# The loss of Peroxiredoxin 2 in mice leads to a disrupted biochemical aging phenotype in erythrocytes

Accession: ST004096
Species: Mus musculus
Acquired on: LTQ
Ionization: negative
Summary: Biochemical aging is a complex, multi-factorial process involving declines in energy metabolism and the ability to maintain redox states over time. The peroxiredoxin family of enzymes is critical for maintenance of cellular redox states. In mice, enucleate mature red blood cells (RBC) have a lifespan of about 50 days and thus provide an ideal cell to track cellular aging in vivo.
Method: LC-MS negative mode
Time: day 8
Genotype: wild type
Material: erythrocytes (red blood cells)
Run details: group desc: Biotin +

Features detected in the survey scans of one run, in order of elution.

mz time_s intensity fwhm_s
309.2 97 9.6e2 3
469.0 97 9.4e2 2
244.8 98 2.6e3 24
246.8 98 1.3e3 13
410.0 98 3.1e3 4
420.2 98 2.3e3 3
264.1 98 1.9e3 4
412.1 98 1.0e3 4
274.2 99 1.1e3 6
528.9 99 5.1e3 3
236.1 100 3.0e3 2
204.2 100 1.3e3 13
662.0 100 1.2e3 3
228.3 101 4.2e3 7
398.2 101 2.8e3 2
245.2 101 1.8e3 3
380.9 101 1.5e3 3
258.6 101 1.1e3 5
244.2 101 1.0e3 4
251.1 102 2.7e3 2
373.9 102 1.1e3 6
282.4 102 1.3e3 5
443.0 103 2.4e3 2
383.1 103 2.1e3 2
662.1 105 1.9e3 2
513.1 105 1.6e3 1
252.1 105 1.1e3 4
156.2 105 1.2e3 5
421.0 105 9.7e2 3
397.2 106 1.0e3 4
328.5 106 1.2e3 9
242.3 107 1.4e3 6
246.0 107 1.4e3 6
518.9 108 1.1e3 2
457.0 109 1.4e3 2
434.0 109 1.5e3 5
498.0 109 1.4e3 3
350.6 110 1.2e3 6
120.5 111 4.7e3 7
328.9 111 1.2e3 4
